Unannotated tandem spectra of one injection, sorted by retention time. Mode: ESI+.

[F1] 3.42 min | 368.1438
368.1448:100%
317.2093:16%
350.2412:15%
140.0805:12%
105.0686:11%
133.0974:9%
202.0920:8%
318.2155:8%
121.1003:8%
147.1162:8%
349.2371:7%
331.1823:6%
130.9759:6%
169.0770:6%

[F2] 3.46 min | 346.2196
346.2192:100%
152.0521:9%
140.0532:8%
166.0676:7%
148.1099:5%
304.1704:4%
181.0914:4%
105.0718:4%
142.0776:4%
91.0609:4%

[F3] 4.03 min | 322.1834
322.1824:100%
182.0986:11%
164.1432:10%
193.0703:9%
165.0735:8%
290.1562:8%
131.0843:8%
115.0525:5%
105.0709:5%
162.9717:3%
132.0944:3%
159.0789:3%

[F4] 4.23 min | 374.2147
374.2142:100%
107.0489:27%
161.0950:27%
145.0634:9%
342.1831:8%
161.0422:8%
159.0778:7%
137.0388:7%
127.0185:7%
152.0510:6%
166.0672:6%
162.1029:5%
147.0773:5%
165.0745:5%

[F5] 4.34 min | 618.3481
540.0020:100%
618.3502:65%
393.9671:61%
477.9913:50%
136.0623:47%
475.9940:46%
331.9529:32%
455.9865:32%
352.9431:31%
415.9663:31%
309.9488:29%
221.1898:28%
413.9781:27%
190.0768:24%

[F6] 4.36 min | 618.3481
618.3448:100%
558.0182:44%
455.9898:31%
190.0740:29%
477.9914:27%
413.9749:26%
475.9898:22%
393.9665:20%
331.9523:18%
365.1716:17%
415.9765:16%
351.9630:16%
540.0107:16%
277.2151:16%

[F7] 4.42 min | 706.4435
706.4429:100%
662.4512:14%
663.4560:6%
619.4095:6%
620.4112:5%
419.2338:5%
464.2516:5%
420.2387:4%
664.4494:4%
506.2602:4%
350.2152:4%
333.2465:4%
444.2634:4%
351.2152:4%

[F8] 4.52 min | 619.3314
540.0029:100%
393.9715:95%
477.9893:71%
619.3309:60%
137.0489:54%
331.9531:53%
455.9883:50%
475.9911:41%
291.9391:36%
287.9587:33%
351.9558:33%
289.9420:30%
370.9542:27%
457.9750:25%

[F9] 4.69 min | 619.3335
540.0054:100%
393.9684:83%
558.0139:44%
475.9928:42%
329.9581:40%
477.9892:39%
352.9463:38%
415.9679:36%
413.9675:36%
221.1866:28%
311.9561:26%
269.9352:25%
466.2794:25%
465.2864:23%

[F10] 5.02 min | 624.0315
622.0291:100%
540.0021:16%
477.9883:10%
455.9894:7%
393.9713:7%
558.0173:7%
540.9979:5%
287.9468:5%
329.9564:5%
331.9521:5%
457.9749:4%
269.9379:4%
204.9764:4%
624.0322:4%

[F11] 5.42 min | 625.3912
625.3897:100%
622.0276:72%
623.0295:18%
455.9803:14%
622.4419:11%
540.0020:9%
371.1684:9%
415.9708:6%
289.9456:6%
476.0063:6%
623.1356:5%
265.9466:5%

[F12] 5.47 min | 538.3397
538.3432:100%
259.1223:11%
171.0627:10%
127.0348:10%

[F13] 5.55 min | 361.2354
361.2341:100%
360.2346:37%
361.2903:5%
360.1886:4%

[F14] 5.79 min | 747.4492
747.4488:100%
241.1583:17%
223.1459:15%
221.1323:15%
279.1755:14%
224.1544:13%
107.0863:11%
669.1500:11%
195.1163:10%
181.1009:9%
743.4849:9%
377.1145:9%
237.1630:9%
363.0864:8%

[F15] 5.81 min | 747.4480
747.4482:100%
223.1478:27%
669.1486:19%
549.0267:15%
425.0957:14%
421.1992:14%
609.1384:11%
241.1585:11%
279.1704:11%
195.1186:10%
239.1765:9%
489.0094:9%
240.1502:9%
109.0993:9%

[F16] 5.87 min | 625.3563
622.0292:100%
623.0349:33%
625.3636:16%
477.9915:15%
558.0217:12%
540.0059:11%
393.9714:10%
475.9919:10%
289.9516:7%
455.9843:6%
413.9739:5%
541.0178:5%

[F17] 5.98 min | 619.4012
619.4056:100%
540.0044:40%
413.9745:28%
477.9874:26%
475.9881:26%
393.9734:25%
558.0117:20%
416.9557:17%
373.9670:16%
351.9590:15%
254.9261:13%
415.9679:13%
331.9542:12%
291.9397:11%

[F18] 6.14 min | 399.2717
399.2708:100%
296.2955:14%
297.3002:6%
133.1089:5%
341.2124:4%
397.2579:3%

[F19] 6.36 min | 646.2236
502.1618:100%
646.2254:89%
546.1487:39%
503.1655:29%
504.1598:27%
363.0715:16%
364.0664:11%
545.1643:9%
334.1730:8%
337.1045:8%
343.0778:8%
254.0967:7%
547.1622:7%
644.0043:7%

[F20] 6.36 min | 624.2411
622.0303:100%
497.1342:99%
357.1040:71%
212.0307:52%
311.0993:47%
624.2414:46%
498.1351:39%
451.1295:29%
540.0097:22%
479.1205:21%
358.1059:18%
141.0371:16%
352.0603:15%
499.1305:14%

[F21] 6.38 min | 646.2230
646.2227:100%
502.1606:95%
503.1640:54%
546.1518:37%
547.1536:22%
504.1584:21%
363.0658:17%
364.0723:11%
420.0500:10%
502.2364:10%
337.1039:9%
545.1682:8%
499.1806:8%
644.0090:7%

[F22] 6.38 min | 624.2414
622.0308:100%
497.1336:64%
357.1062:32%
172.0780:27%
212.0310:26%
624.2417:25%
311.0990:24%
451.1327:23%
107.0489:18%
498.1355:18%
540.0070:12%
312.1011:11%
479.1255:11%
352.0578:11%

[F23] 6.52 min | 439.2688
221.1889:100%
222.1911:13%
123.0783:13%
319.2276:10%
439.2629:9%
227.1975:7%
277.2181:7%
121.1065:6%
175.1089:5%
207.1728:5%
179.1427:4%
109.0637:4%
139.0736:4%
161.0981:4%

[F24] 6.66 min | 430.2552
430.2553:100%
324.3226:12%
427.3910:5%

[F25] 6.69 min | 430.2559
430.2556:100%
221.1888:8%
358.2336:4%
324.3230:4%
359.2326:4%

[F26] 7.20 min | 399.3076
399.3083:100%
296.2925:12%

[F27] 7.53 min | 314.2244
314.2250:100%
105.0703:3%
100.0750:2%

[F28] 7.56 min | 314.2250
314.2255:100%
100.0752:2%
196.2085:1%
95.0848:1%
232.1836:1%
234.1749:1%

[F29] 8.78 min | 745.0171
380.3144:100%
219.1586:99%
175.1332:96%
233.1747:89%
115.0759:72%
161.1167:67%
505.3342:62%
742.6113:62%
117.0909:61%
173.1157:58%
205.1425:55%
103.0764:53%
116.0796:48%
741.6126:45%

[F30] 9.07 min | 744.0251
117.0899:100%
161.1170:83%
175.1328:81%
233.1725:65%
173.1165:64%
219.1572:57%
101.0583:45%
491.3245:43%
741.6099:43%
380.3166:43%
115.0757:42%
263.1848:42%
651.4225:40%
549.3571:36%

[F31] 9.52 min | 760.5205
760.5163:100%
175.1316:76%
161.1172:64%
709.4664:59%
491.3192:56%
549.3599:54%
665.4496:51%
607.4036:48%
219.1596:47%
651.4292:46%
563.3794:45%
723.4848:42%
172.1071:40%
593.3896:40%

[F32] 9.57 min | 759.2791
549.3613:100%
117.0917:99%
607.4016:97%
651.4272:96%
115.0767:84%
723.4854:83%
665.4453:76%
563.3766:74%
173.1172:72%
389.2507:66%
233.1738:66%
433.2787:65%
535.3439:65%
447.2933:62%

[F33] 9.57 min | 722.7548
505.3308:100%
607.4002:94%
549.3611:90%
173.1176:89%
117.0904:84%
389.2472:83%
233.1750:75%
563.3730:73%
665.4442:73%
491.3177:70%
651.4286:69%
433.2790:67%
709.4713:57%
722.7555:56%

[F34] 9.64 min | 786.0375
786.0373:100%
117.0902:95%
161.1176:76%
549.3622:76%
173.1172:70%
535.3443:68%
709.4698:65%
607.3998:57%
433.2777:57%
767.5126:55%
665.4449:53%
115.0749:51%
723.4878:51%
784.5367:51%

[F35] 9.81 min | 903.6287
175.1328:100%
117.0903:92%
173.1161:83%
161.1161:67%
233.1746:57%
115.0749:54%
389.2518:46%
723.4834:45%
549.3630:43%
621.4172:39%
901.2706:36%
219.1596:36%
447.2912:36%
665.4475:34%

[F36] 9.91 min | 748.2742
723.4869:100%
173.1179:92%
433.2772:83%
491.3212:81%
219.1594:81%
117.0912:81%
665.4410:76%
563.3754:74%
161.1187:73%
748.2717:67%
115.0757:66%
607.4040:64%
175.1336:57%
709.4700:57%

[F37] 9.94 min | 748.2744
665.4426:100%
447.2897:91%
607.4045:83%
173.1166:74%
709.4721:69%
621.4175:66%
175.1320:64%
491.3202:60%
549.3604:60%
723.4882:59%
593.3864:56%
748.2727:56%
563.3784:55%
651.4246:55%

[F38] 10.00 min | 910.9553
910.9560:100%
908.9680:97%
909.3035:80%
908.6322:57%
117.0907:28%
175.1334:24%
161.1168:24%
906.9853:24%
115.0752:23%
907.3154:22%
907.6525:22%
447.2936:22%
737.5053:21%
505.3345:21%

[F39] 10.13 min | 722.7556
607.4007:100%
665.4434:79%
175.1326:74%
447.2920:69%
621.4177:67%
505.3342:62%
549.3611:58%
563.3774:57%
389.2483:56%
115.0749:54%
491.3197:53%
219.1577:52%
117.0916:52%
161.1178:52%

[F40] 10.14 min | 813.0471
175.1315:100%
117.0907:87%
607.3995:85%
115.0747:77%
161.1171:69%
505.3316:66%
173.1176:60%
491.3171:59%
535.3382:58%
813.0439:57%
563.3842:56%
549.3584:53%
781.5255:53%
665.4395:51%

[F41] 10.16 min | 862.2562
862.2571:100%
860.5962:69%
860.2727:65%
859.9291:54%
175.1323:43%
117.0901:42%
115.0744:41%
505.3340:35%
219.1587:34%
621.4149:32%
679.4547:32%
563.3768:31%
447.2934:30%
173.1149:29%

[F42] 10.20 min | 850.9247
175.1327:100%
173.1153:47%
161.1166:43%
233.1748:42%
850.9206:39%
117.0902:37%
795.5480:36%
848.3214:31%
115.0742:31%
549.3542:30%
563.3732:30%
679.4579:30%
849.3146:29%
289.2024:29%

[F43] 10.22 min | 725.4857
725.4869:100%
175.1329:63%
563.3761:60%
447.2920:55%
117.0906:50%
233.1730:43%
505.3317:41%
621.4152:41%
389.2498:39%
161.1165:39%
607.4039:39%
549.3632:39%
723.7400:38%
173.1181:36%

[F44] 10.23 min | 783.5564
665.4462:100%
723.4850:78%
651.4277:77%
549.3606:74%
607.4013:72%
175.1326:69%
233.1739:67%
593.3870:62%
173.1161:61%
709.4709:61%
767.5150:60%
781.5278:60%
780.5272:60%
389.2529:60%

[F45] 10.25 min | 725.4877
725.4842:100%
117.0912:76%
665.4435:63%
175.1346:62%
723.4856:61%
607.4008:51%
679.4598:50%
549.3606:49%
219.1603:49%
491.3145:46%
563.3767:45%
709.4691:44%
173.1163:43%
115.0764:41%

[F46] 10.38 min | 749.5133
749.5112:100%
665.4449:63%
563.3775:61%
607.4031:60%
709.4715:57%
651.4289:53%
549.3603:53%
433.2797:49%
723.4900:47%
621.4167:46%
115.0756:45%
593.3858:43%
117.0916:42%
491.3220:41%

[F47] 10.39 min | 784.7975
549.3601:100%
607.3997:88%
709.4685:85%
784.7983:83%
723.4850:77%
651.4262:77%
117.0912:74%
535.3455:67%
115.0757:67%
679.4598:65%
491.3182:63%
175.1306:62%
782.0290:61%
753.4987:60%

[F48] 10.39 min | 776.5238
776.5207:100%
117.0906:63%
665.4434:61%
491.3216:61%
607.4015:57%
709.4703:56%
767.5123:53%
549.3608:49%
175.1324:45%
593.3857:42%
219.1561:41%
774.7827:40%
161.1174:39%
774.0374:37%

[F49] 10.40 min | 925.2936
925.2972:100%
117.0907:97%
175.1338:63%
173.1165:51%
115.0748:45%
923.6435:44%
233.1743:41%
665.4399:37%
161.1165:30%
186.1234:30%
433.2765:30%
781.5302:29%
709.4719:29%
723.4844:28%

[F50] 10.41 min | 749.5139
749.5139:100%
665.4440:53%
549.3602:46%
117.0912:46%
491.3194:45%
723.4891:44%
607.4037:42%
175.1333:42%
709.4731:40%
651.4304:40%
433.2791:32%
563.3779:31%
115.0746:29%
621.4159:28%

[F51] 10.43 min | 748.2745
665.4459:100%
748.2747:98%
607.4036:94%
709.4717:88%
233.1748:88%
621.4170:85%
563.3756:82%
117.0921:79%
745.2595:78%
505.3358:76%
175.1321:72%
593.3891:71%
491.3213:68%
651.4290:66%

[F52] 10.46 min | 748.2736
665.4478:100%
651.4258:80%
748.2773:80%
549.3577:76%
744.0165:75%
709.4719:75%
505.3346:63%
607.4035:63%
447.2912:60%
491.3206:60%
723.4868:58%
745.5040:55%
173.1170:52%
745.0042:51%

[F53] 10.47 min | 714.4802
714.4808:100%
505.3364:48%
712.7411:44%
549.3610:43%
563.3714:43%
665.4487:42%
117.0910:38%
607.4033:37%
447.2926:35%
115.0758:31%
173.1155:30%
491.3196:29%
208.1362:28%
679.4576:27%

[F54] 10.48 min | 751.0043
751.0045:100%
749.2594:44%
607.4027:40%
491.3183:39%
709.4708:39%
549.3600:39%
665.4417:37%
447.2911:32%
748.5237:31%
115.0754:30%
723.4858:29%
679.4587:28%
175.1324:26%
505.3332:25%

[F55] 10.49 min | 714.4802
714.4808:100%
505.3337:30%
709.4703:29%
433.2743:28%
491.3204:28%
563.3763:26%
117.0907:25%
621.4167:25%
549.3616:24%
665.4473:24%
607.4006:24%
447.2946:21%
389.2527:19%
679.4583:18%

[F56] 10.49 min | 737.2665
734.5923:100%
665.4470:62%
161.1168:61%
607.4024:54%
447.2915:53%
175.1343:51%
549.3644:47%
505.3336:46%
117.0908:45%
219.1599:43%
173.1163:42%
389.2529:41%
233.1742:41%
735.5963:40%

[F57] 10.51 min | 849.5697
175.1328:100%
173.1161:79%
117.0920:74%
709.4702:66%
651.4282:61%
115.0753:60%
849.5686:59%
847.8354:53%
233.1747:52%
621.4216:52%
847.0911:52%
161.1168:51%
563.3788:51%
535.3429:50%

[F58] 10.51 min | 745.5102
607.4013:100%
665.4460:84%
117.0906:81%
505.3341:76%
621.4186:62%
447.2934:58%
175.1328:55%
679.4568:53%
433.2766:52%
549.3602:49%
563.3764:49%
709.4725:46%
115.0754:46%
723.4876:44%

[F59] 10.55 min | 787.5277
787.5278:100%
785.7878:39%
784.7954:35%
117.0902:30%
781.5282:29%
785.0491:27%
607.3995:24%
709.4705:24%
767.5103:23%
491.3170:23%
161.1168:23%
665.4446:22%
593.3837:21%
175.1331:20%

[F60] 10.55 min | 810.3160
607.4038:100%
810.3151:96%
709.4706:85%
161.1178:83%
175.1327:81%
767.5137:81%
593.3879:75%
651.4310:73%
173.1183:72%
447.2908:62%
549.3657:58%
637.4122:58%
665.4432:57%
695.4504:56%

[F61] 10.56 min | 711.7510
505.3344:100%
665.4462:97%
447.2916:89%
607.4025:88%
563.3770:87%
175.1320:70%
679.4588:66%
549.3635:63%
621.4195:62%
389.2526:53%
491.3178:53%
709.4709:51%
433.2812:51%
117.0910:49%

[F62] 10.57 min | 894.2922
894.2941:100%
892.6417:51%
621.4156:43%
173.1166:39%
117.0910:36%
781.5269:33%
679.4570:32%
892.3018:32%
175.1333:32%
723.4882:31%
795.5428:30%
115.0752:28%
233.1734:26%
737.4991:24%

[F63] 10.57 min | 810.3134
810.3141:100%
607.4031:78%
767.5101:66%
665.4470:61%
549.3601:58%
101.0590:56%
709.4683:54%
175.1330:51%
161.1163:50%
173.1148:48%
753.4982:44%
115.0756:40%
806.0471:39%
233.1768:39%

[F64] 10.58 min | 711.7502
563.3752:100%
665.4433:90%
549.3587:78%
709.4740:77%
621.4172:73%
607.4042:70%
505.3330:69%
651.4312:67%
433.2758:64%
117.0914:64%
175.1325:60%
491.3212:56%
389.2530:54%
679.4575:52%

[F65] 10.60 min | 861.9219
861.9244:100%
860.2714:60%
859.9361:41%
117.0910:31%
621.4187:27%
679.4585:25%
563.3773:23%
795.5430:21%
175.1327:19%
389.2495:19%
447.2943:19%
858.2811:17%
665.4449:17%
607.4075:16%

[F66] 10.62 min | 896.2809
896.2785:100%
894.2925:69%
893.9565:51%
894.6312:48%
117.0918:42%
563.3749:32%
175.1325:30%
621.4193:27%
679.4594:24%
505.3377:24%
723.4896:23%
781.5323:23%
173.1181:21%
447.2963:20%

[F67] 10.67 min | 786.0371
786.0417:100%
651.4308:41%
709.4720:41%
723.4855:36%
781.5355:34%
607.4017:34%
433.2743:33%
665.4431:32%
161.1180:31%
99.0792:30%
535.3506:30%
549.3602:29%
173.1172:29%
175.1328:28%

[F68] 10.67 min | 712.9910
563.3758:100%
491.3159:98%
505.3360:90%
607.4048:86%
679.4623:75%
447.2922:74%
712.9899:74%
665.4452:71%
433.2795:67%
621.4183:66%
709.4697:65%
117.0912:64%
549.3581:61%
175.1333:58%

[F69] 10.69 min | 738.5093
738.5105:100%
549.3634:91%
491.3204:87%
175.1328:85%
723.4895:73%
665.4466:72%
505.3352:71%
607.4035:68%
563.3758:62%
709.4720:55%
651.4319:51%
447.2962:51%
117.0907:51%
161.1159:49%

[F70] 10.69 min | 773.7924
665.4484:100%
773.7957:90%
607.4052:85%
549.3627:75%
175.1329:69%
723.4885:65%
651.4316:64%
505.3345:64%
709.4719:62%
117.0912:59%
563.3784:58%
535.3464:55%
173.1191:55%
433.2818:54%

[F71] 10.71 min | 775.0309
775.0283:100%
607.4000:58%
549.3617:46%
767.5120:45%
175.1330:42%
709.4728:34%
651.4277:33%
665.4453:33%
593.3865:32%
491.3208:30%
161.1171:28%
117.0919:27%
233.1746:27%
505.3352:25%

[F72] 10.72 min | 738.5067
723.4831:100%
607.4015:84%
549.3601:82%
117.0905:78%
665.4440:74%
738.5093:71%
621.4163:70%
505.3347:68%
115.0759:64%
175.1319:63%
651.4257:61%
491.3164:60%
709.4705:60%
535.3447:59%

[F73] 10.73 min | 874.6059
871.5833:100%
117.0909:79%
874.6077:72%
219.1561:70%
115.0749:70%
665.4465:66%
872.5851:59%
549.3597:54%
505.3310:54%
175.1329:54%
447.2975:54%
173.1165:53%
231.1609:51%
233.1749:49%

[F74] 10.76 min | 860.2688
860.2687:100%
117.0904:53%
505.3347:52%
621.4172:48%
173.1172:39%
679.4580:38%
858.6080:37%
858.2847:36%
175.1315:32%
447.2909:30%
563.3752:29%
389.2501:28%
233.1741:28%
219.1581:27%

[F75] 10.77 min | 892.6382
892.6409:100%
117.0904:86%
679.4582:68%
723.4854:67%
389.2489:62%
175.1322:61%
447.2921:58%
505.3360:55%
563.3734:55%
621.4164:54%
795.5410:50%
737.5012:47%
233.1756:47%
607.4041:47%

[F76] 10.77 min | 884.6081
117.0913:100%
884.6098:99%
175.1319:79%
607.4010:74%
505.3325:72%
233.1745:64%
115.0746:59%
161.1164:57%
665.4450:55%
549.3629:52%
882.9604:52%
563.3734:51%
621.4154:50%
447.2912:48%

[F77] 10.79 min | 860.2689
860.2726:100%
505.3333:63%
175.1313:57%
117.0906:52%
233.1734:51%
563.3753:47%
173.1169:45%
447.2930:44%
665.4463:44%
389.2508:41%
679.4548:38%
607.3989:37%
115.0749:33%
853.5851:28%

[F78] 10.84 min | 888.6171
886.6027:100%
886.2633:62%
886.9381:45%
117.0909:41%
175.1326:32%
563.3746:30%
505.3344:29%
665.4404:28%
233.1743:28%
781.5280:28%
884.6028:26%
115.0745:24%
186.1230:22%
607.4020:22%

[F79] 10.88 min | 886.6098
886.6093:100%
884.9435:59%
161.1174:56%
607.4056:54%
227.2014:52%
679.4623:51%
175.1339:50%
233.1736:47%
505.3351:44%
665.4460:44%
117.0910:41%
737.5002:40%
219.1586:37%
884.6132:33%

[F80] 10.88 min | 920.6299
920.6282:100%
117.0912:51%
781.5311:43%
918.9679:41%
563.3771:38%
918.6351:34%
505.3342:32%
115.0757:32%
665.4445:31%
175.1324:30%
173.1163:27%
491.3181:26%
447.2949:25%
607.4068:24%

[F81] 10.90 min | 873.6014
871.5869:100%
665.4431:89%
117.0908:76%
175.1337:67%
871.9265:67%
161.1193:60%
173.1171:47%
233.1720:45%
869.9323:45%
147.1016:41%
447.2939:41%
870.6089:39%
870.2899:38%
505.3375:37%

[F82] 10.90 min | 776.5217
776.5215:100%
774.7826:27%
607.4038:19%
774.0446:18%
549.3615:18%
563.3753:17%
593.3892:16%
491.3203:15%
665.4473:15%
117.0910:14%
535.3477:14%
505.3334:13%
709.4725:13%
723.4854:13%

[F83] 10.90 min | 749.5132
749.5133:100%
563.3760:42%
219.1583:41%
117.0912:40%
665.4460:40%
175.1335:39%
549.3606:38%
389.2491:38%
723.4810:37%
607.4020:37%
651.4289:33%
233.1740:32%
115.0747:31%
621.4177:31%

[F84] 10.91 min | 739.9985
740.0000:100%
607.4026:31%
723.4846:27%
549.3618:27%
447.2942:26%
738.2564:26%
709.4705:25%
505.3336:25%
117.0915:23%
665.4446:21%
651.4286:21%
433.2762:20%
175.1329:19%
563.3793:19%

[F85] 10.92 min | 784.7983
665.4431:100%
651.4249:83%
175.1321:67%
115.0749:66%
117.0906:60%
781.5422:55%
549.3613:54%
219.1607:53%
433.2762:50%
535.3448:49%
593.3845:49%
621.4163:49%
784.8004:48%
447.2924:48%

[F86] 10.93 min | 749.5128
749.5094:100%
723.4886:59%
665.4396:55%
549.3594:53%
607.4001:53%
651.4358:47%
117.0901:44%
505.3322:43%
161.1186:43%
709.4727:42%
219.1578:41%
491.3209:39%
447.2943:36%
745.2578:35%

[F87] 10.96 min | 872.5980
175.1322:100%
870.5989:64%
607.4045:53%
115.0748:50%
117.0915:48%
549.3572:48%
870.2679:42%
233.1718:42%
491.3157:39%
219.1565:38%
651.4264:37%
621.4177:35%
173.1168:34%
447.2950:34%

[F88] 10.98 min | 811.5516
811.5533:100%
175.1332:25%
739.4848:23%
549.3593:21%
665.4456:21%
709.4702:21%
607.4008:19%
173.1162:19%
651.4241:18%
161.1175:18%
767.5106:18%
535.3412:17%
621.4160:16%
505.3315:15%

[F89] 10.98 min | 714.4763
714.4796:100%
607.3987:46%
549.3655:36%
175.1320:35%
665.4414:29%
563.3744:29%
161.1159:27%
505.3334:26%
621.4157:25%
712.7313:23%
389.2492:23%
679.4617:22%
233.1729:22%
433.2702:22%

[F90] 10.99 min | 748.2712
607.3996:100%
175.1324:78%
709.4711:72%
549.3610:71%
665.4396:70%
723.4869:70%
505.3337:61%
679.4560:61%
621.4183:61%
491.3193:60%
389.2523:57%
433.2753:54%
173.1160:54%
460.3009:51%

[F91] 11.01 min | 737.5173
563.3769:100%
549.3596:99%
665.4429:94%
491.3196:89%
607.4006:78%
723.4902:68%
621.4167:66%
117.0915:66%
447.2922:65%
505.3339:62%
233.1741:55%
175.1328:54%
709.4745:54%
734.5026:53%

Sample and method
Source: Cyanobacteria
Instrument: maXis
Study: Cyanobacteria Plate 32 33 34
Accession: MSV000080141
